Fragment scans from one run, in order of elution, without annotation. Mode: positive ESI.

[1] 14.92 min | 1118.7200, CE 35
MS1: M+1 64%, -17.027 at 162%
1) 633.2782; 196
2) 664.5865; 999
3) 987.1992; 306

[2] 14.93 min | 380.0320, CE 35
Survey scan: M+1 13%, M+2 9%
1) 311.9311; 999

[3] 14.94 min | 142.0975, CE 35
1) 96.0457; 60
2) 98.0268; 999
3) 100.1093; 52
4) 100.9705; 36
5) 114.0903; 177
6) 121.0387; 22
7) 124.0589; 788
8) 125.1390; 79

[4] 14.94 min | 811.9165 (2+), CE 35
1) 666.0950; 93
2) 666.9818; 149
3) 680.1998; 337
4) 680.9899; 427
5) 722.9724; 92
6) 723.5995; 169
7) 736.8271; 541
8) 737.4987; 999
9) 788.9606; 275
10) 794.6102; 117
11) 1066.4862; 68
12) 1165.4928; 152
13) 1166.5505; 188
14) 1223.5718; 84

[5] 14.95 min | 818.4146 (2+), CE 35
1) 665.7943; 148
2) 680.1136; 458
3) 687.6872; 76
4) 736.5201; 670
5) 744.5430; 108
6) 777.8636; 350
7) 778.5005; 141
8) 786.6111; 999
9) 800.9471; 164
10) 994.5766; 95
11) 1065.4031; 168
12) 1164.4471; 324
13) 1165.5688; 215
14) 1221.4900; 137

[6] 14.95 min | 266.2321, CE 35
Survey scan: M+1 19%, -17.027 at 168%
1) 119.1479; 33
2) 123.0519; 67
3) 166.0603; 102
4) 167.1338; 101
5) 174.0026; 94
6) 195.0690; 33
7) 202.0049; 662
8) 222.0656; 31
9) 223.0111; 58
10) 238.0479; 999
11) 248.0942; 104
12) 249.0817; 119
13) 256.8844; 119
14) 258.3116; 91

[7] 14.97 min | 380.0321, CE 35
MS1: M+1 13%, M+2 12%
1) 311.9683; 999

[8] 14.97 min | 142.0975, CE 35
1) 59.9970; 92
2) 69.0922; 25
3) 97.9807; 999
4) 114.0797; 106
5) 124.1549; 366
6) 125.0457; 41

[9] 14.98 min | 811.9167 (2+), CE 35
1) 666.8006; 109
2) 680.0908; 279
3) 680.7483; 447
4) 681.4169; 161
5) 723.4144; 141
6) 736.6754; 357
7) 737.3166; 999
8) 738.0253; 272
9) 789.0262; 324
10) 794.0239; 136
11) 1066.4297; 70
12) 1165.4613; 114
13) 1166.4666; 184
14) 1223.6211; 89

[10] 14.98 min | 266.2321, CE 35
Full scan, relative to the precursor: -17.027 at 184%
1) 119.1181; 52
2) 166.0294; 86
3) 167.0593; 43
4) 174.0573; 92
5) 201.9855; 450
6) 220.7478; 59
7) 222.1288; 90
8) 234.8891; 44
9) 237.9493; 999
10) 239.0381; 51
11) 248.3107; 43
12) 248.9855; 67
13) 250.9849; 47
14) 258.3118; 67

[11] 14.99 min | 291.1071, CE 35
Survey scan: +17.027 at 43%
1) 129.1322; 999

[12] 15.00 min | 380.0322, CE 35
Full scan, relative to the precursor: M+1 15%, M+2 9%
1) 311.8989; 999

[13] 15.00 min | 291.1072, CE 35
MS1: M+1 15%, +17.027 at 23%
1) 129.1546; 999
2) 273.3129; 20

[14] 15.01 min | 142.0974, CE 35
1) 60.0683; 121
2) 97.9863; 999
3) 100.1249; 148
4) 114.0504; 134
5) 124.0940; 391
6) 132.9023; 41

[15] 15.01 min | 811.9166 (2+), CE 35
1) 666.7029; 102
2) 680.1320; 224
3) 680.9738; 397
4) 722.8334; 58
5) 723.5548; 117
6) 736.6672; 310
7) 737.4329; 999
8) 788.9296; 243
9) 793.7795; 68
10) 794.5750; 93
11) 1164.6162; 67
12) 1165.5856; 98
13) 1166.5242; 147
14) 1223.4910; 58

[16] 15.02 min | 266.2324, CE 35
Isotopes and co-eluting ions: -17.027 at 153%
1) 118.9787; 42
2) 138.0820; 36
3) 166.1253; 147
4) 167.1059; 72
5) 174.0763; 87
6) 175.0198; 37
7) 201.9928; 678
8) 221.0216; 33
9) 222.1459; 44
10) 237.9352; 999
11) 239.0658; 43
12) 243.7895; 97
13) 248.2993; 136
14) 249.1393; 386

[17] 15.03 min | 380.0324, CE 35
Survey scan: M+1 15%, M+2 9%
1) 311.9056; 999

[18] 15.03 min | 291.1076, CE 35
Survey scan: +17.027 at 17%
1) 129.1549; 999
2) 217.1136; 29
3) 237.1660; 25
4) 273.1637; 33

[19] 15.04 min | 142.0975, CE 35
1) 81.0645; 34
2) 96.0473; 43
3) 98.0772; 999
4) 101.0372; 30
5) 114.1176; 166
6) 124.1124; 225
7) 125.1586; 154

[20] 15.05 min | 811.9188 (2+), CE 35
1) 666.2123; 73
2) 666.8697; 130
3) 680.2653; 276
4) 680.9799; 313
5) 723.4276; 138
6) 728.6306; 71
7) 736.6772; 332
8) 737.4384; 999
9) 788.7859; 182
10) 794.1201; 141
11) 1066.4186; 70
12) 1165.5007; 117
13) 1166.4691; 130
14) 1223.5625; 72

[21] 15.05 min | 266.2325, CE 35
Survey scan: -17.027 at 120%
1) 119.1260; 43
2) 145.0425; 24
3) 166.0211; 112
4) 167.1547; 55
5) 173.9958; 117
6) 201.9714; 506
7) 203.0749; 34
8) 222.1989; 26
9) 223.1066; 33
10) 230.1180; 22
11) 237.9704; 999
12) 238.8427; 44
13) 251.2619; 22
14) 257.7726; 28

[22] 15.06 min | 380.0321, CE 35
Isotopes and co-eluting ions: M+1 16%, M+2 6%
1) 311.9387; 999

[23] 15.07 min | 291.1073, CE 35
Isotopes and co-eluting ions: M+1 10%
1) 129.0851; 999
2) 175.1852; 23
3) 217.0977; 85
4) 235.1281; 27
5) 245.1366; 59
6) 255.1888; 30
7) 263.2360; 34
8) 273.1938; 65

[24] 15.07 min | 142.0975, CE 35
1) 57.0365; 31
2) 59.9948; 105
3) 97.0038; 40
4) 98.0227; 999
5) 99.1146; 29
6) 101.0553; 56
7) 113.9448; 147
8) 124.0180; 286
9) 125.0813; 87

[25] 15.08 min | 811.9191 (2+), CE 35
1) 666.1165; 64
2) 667.0093; 95
3) 680.1666; 229
4) 680.9656; 539
5) 723.4965; 151
6) 736.7949; 514
7) 737.5004; 999
8) 788.8123; 220
9) 789.6574; 66
10) 794.1501; 108
11) 1164.5251; 62
12) 1165.4965; 148
13) 1166.4603; 164
14) 1223.5253; 71

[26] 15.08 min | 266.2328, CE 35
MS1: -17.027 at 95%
1) 137.9654; 28
2) 166.0740; 109
3) 167.0020; 91
4) 174.0892; 29
5) 195.1625; 33
6) 202.1144; 502
7) 203.2458; 24
8) 222.9842; 71
9) 224.1626; 31
10) 238.0083; 999
11) 249.1412; 25
12) 251.0251; 45

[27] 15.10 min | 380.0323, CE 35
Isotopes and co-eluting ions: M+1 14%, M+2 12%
1) 311.9593; 999

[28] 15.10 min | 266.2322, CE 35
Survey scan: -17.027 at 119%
1) 137.9288; 32
2) 166.0936; 65
3) 167.1290; 65
4) 174.0073; 78
5) 195.0104; 62
6) 202.0727; 431
7) 220.1969; 44
8) 223.1930; 29
9) 237.9705; 999
10) 239.0270; 41
11) 248.2939; 71
12) 249.1317; 28
13) 256.9293; 26
14) 257.7737; 97

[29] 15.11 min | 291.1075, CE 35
1) 129.0642; 999
2) 175.0824; 48
3) 177.2145; 24
4) 217.0533; 166
5) 233.2142; 21
6) 234.9455; 78
7) 237.1663; 24
8) 245.0915; 129
9) 246.0954; 21
10) 255.3136; 71
11) 263.1273; 31
12) 273.1873; 328
13) 282.2609; 80

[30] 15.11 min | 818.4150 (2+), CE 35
1) 666.0592; 99
2) 680.0148; 443
3) 722.5071; 126
4) 736.5242; 583
5) 744.2448; 107
6) 777.9319; 395
7) 786.6093; 999
8) 801.0864; 205
9) 994.4709; 106
10) 1065.4358; 146
11) 1066.4211; 69
12) 1164.6086; 289
13) 1165.6909; 107
14) 1221.5161; 149

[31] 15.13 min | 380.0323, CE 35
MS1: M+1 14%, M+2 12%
1) 311.9232; 999

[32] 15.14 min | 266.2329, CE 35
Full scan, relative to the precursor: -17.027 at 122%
1) 137.9802; 61
2) 166.0669; 77
3) 166.9775; 57
4) 174.1894; 23
5) 201.9732; 384
6) 203.0406; 32
7) 222.2695; 55
8) 237.9583; 999
9) 238.9928; 36
10) 248.2454; 100
11) 249.1617; 70
12) 258.2734; 51

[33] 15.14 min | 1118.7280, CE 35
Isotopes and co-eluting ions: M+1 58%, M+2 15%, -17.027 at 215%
1) 795.6350; 754
2) 985.5930; 999

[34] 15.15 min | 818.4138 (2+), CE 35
1) 666.0042; 148
2) 679.9730; 513
3) 736.3087; 447
4) 737.0369; 203
5) 777.7706; 295
6) 778.4290; 205
7) 786.5701; 999
8) 801.0309; 213
9) 994.3928; 114
10) 1065.4480; 164
11) 1164.4717; 388
12) 1165.5344; 197
13) 1221.4583; 150
14) 1358.3979; 97

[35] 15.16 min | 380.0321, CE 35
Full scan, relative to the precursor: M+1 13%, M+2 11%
1) 311.9683; 999

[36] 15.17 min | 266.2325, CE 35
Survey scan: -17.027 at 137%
1) 136.1689; 32
2) 138.1251; 47
3) 166.2124; 115
4) 167.0784; 59
5) 174.0908; 79
6) 202.0612; 543
7) 220.2818; 33
8) 221.0558; 21
9) 238.0013; 999
10) 239.1194; 50
11) 248.2849; 38
12) 258.2562; 37

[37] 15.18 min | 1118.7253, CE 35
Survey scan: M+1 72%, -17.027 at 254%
1) 665.9637; 723
2) 682.3641; 999

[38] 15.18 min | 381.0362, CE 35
1) 311.9995; 313
2) 312.9936; 999

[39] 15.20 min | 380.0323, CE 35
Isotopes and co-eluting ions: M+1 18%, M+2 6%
1) 311.9260; 999

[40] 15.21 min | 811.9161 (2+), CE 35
1) 666.1367; 53
2) 666.9251; 106
3) 680.1469; 185
4) 680.8352; 303
5) 681.4439; 71
6) 723.4395; 123
7) 737.1246; 999
8) 738.0338; 186
9) 788.9156; 215
10) 794.5309; 96
11) 802.6585; 52
12) 1165.5861; 102
13) 1166.4854; 98
14) 1222.6614; 55

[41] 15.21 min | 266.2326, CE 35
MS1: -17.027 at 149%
1) 166.0220; 88
2) 166.9913; 69
3) 174.0448; 73
4) 194.9735; 73
5) 202.0031; 547
6) 222.0803; 40
7) 230.1996; 27
8) 238.0097; 999
9) 248.0515; 95
10) 249.1163; 265
11) 257.8049; 79

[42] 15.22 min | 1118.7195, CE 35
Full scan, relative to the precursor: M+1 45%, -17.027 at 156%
1) 667.4662; 999

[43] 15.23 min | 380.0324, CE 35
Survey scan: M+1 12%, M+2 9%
1) 311.9188; 999

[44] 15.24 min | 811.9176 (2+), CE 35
1) 666.1866; 112
2) 666.9889; 112
3) 680.1488; 266
4) 680.9301; 586
5) 722.7211; 75
6) 723.5101; 199
7) 728.5142; 97
8) 736.8467; 681
9) 737.5554; 999
10) 789.0434; 261
11) 794.0521; 154
12) 802.5857; 68
13) 1165.5190; 175
14) 1166.4939; 177

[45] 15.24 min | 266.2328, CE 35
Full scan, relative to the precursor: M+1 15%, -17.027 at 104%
1) 138.0174; 27
2) 166.1053; 118
3) 167.0090; 83
4) 173.9189; 58
5) 175.0995; 22
6) 201.9752; 454
7) 223.1463; 35
8) 238.0489; 999
9) 239.0369; 36
10) 243.0146; 31
11) 248.1752; 73
12) 249.1847; 65
13) 251.1414; 29

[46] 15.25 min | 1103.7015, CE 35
1) 339.2202; 96
2) 486.2520; 226
3) 487.2391; 258
4) 646.8882; 147
5) 648.1111; 336
6) 649.2790; 101
7) 665.2755; 305
8) 666.2457; 999
9) 667.3659; 950
10) 746.4423; 87
11) 835.1133; 109
12) 894.2502; 206
13) 1045.4950; 333
14) 1085.4155; 758

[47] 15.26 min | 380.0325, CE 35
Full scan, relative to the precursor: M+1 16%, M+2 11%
1) 311.9682; 999

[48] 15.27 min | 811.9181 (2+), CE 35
1) 666.8455; 98
2) 680.6208; 541
3) 681.5140; 116
4) 723.5320; 103
5) 736.6318; 315
6) 737.4440; 999
7) 788.8988; 217
8) 794.4822; 88
9) 1066.5059; 51
10) 1067.5106; 51
11) 1164.5759; 56
12) 1165.5443; 85
13) 1166.5122; 148
14) 1223.5552; 77

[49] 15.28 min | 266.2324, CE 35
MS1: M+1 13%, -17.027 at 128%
1) 166.1160; 119
2) 167.0600; 36
3) 174.0428; 120
4) 195.1377; 28
5) 201.9324; 615
6) 203.0627; 29
7) 238.0021; 999
8) 238.9045; 39
9) 248.1993; 81
10) 249.1651; 80

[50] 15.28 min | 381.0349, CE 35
1) 311.9738; 313
2) 312.9428; 999

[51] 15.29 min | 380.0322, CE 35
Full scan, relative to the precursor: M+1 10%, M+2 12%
1) 311.9410; 999

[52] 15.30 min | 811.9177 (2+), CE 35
1) 666.1644; 82
2) 667.0930; 140
3) 680.1910; 298
4) 680.9172; 563
5) 723.4957; 201
6) 736.8725; 713
7) 737.5487; 999
8) 788.9407; 326
9) 794.1591; 151
10) 1066.4580; 77
11) 1164.4929; 65
12) 1165.5027; 143
13) 1166.4453; 205
14) 1223.5507; 89

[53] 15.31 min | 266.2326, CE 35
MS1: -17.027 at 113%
1) 119.1509; 23
2) 166.1047; 84
3) 167.0298; 54
4) 173.9790; 46
5) 195.0372; 46
6) 201.9881; 520
7) 222.0273; 25
8) 223.0316; 54
9) 224.9552; 21
10) 238.0134; 999
11) 239.0236; 33
12) 249.1854; 30
13) 250.9975; 44

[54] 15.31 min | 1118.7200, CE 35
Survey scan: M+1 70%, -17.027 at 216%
1) 324.3331; 999
2) 681.5822; 756
3) 1100.2072; 995

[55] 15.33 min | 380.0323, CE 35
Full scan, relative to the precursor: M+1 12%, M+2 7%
1) 311.9224; 999

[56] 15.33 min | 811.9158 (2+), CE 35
1) 666.7314; 143
2) 680.1822; 226
3) 680.9578; 449
4) 723.2598; 159
5) 736.7692; 466
6) 737.5295; 999
7) 788.9642; 250
8) 794.2288; 100
9) 1066.5138; 59
10) 1067.5680; 57
11) 1164.5193; 57
12) 1165.5481; 111
13) 1166.5684; 156
14) 1223.5823; 95

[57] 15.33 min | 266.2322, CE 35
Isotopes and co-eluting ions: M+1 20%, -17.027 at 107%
1) 165.9848; 143
2) 167.1469; 46
3) 174.0838; 88
4) 195.1635; 43
5) 202.0430; 472
6) 223.2236; 32
7) 237.9836; 999
8) 239.0326; 51
9) 249.1842; 43
10) 257.7206; 53

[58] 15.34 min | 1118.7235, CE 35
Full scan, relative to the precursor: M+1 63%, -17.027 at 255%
1) 666.1206; 360
2) 1043.5132; 383
3) 1060.3374; 999

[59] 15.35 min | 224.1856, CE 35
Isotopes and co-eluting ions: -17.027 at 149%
1) 150.9871; 44
2) 158.9299; 104
3) 159.9894; 79
4) 161.0380; 283
5) 165.0164; 122
6) 177.9491; 77
7) 181.1299; 51
8) 182.9812; 561
9) 188.7893; 110
10) 189.9832; 154
11) 196.0820; 282
12) 196.9454; 207
13) 205.9999; 203
14) 207.2072; 999

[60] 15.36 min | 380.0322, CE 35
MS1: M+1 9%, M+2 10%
1) 311.9385; 999

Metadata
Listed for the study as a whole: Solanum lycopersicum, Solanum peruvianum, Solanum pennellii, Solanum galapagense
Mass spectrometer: LTQ-FT (Thermo Fisher Scientific)
Sample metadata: organism: Solanum lycopersicum; cultivar: Furikoma; tissue: fruit
Data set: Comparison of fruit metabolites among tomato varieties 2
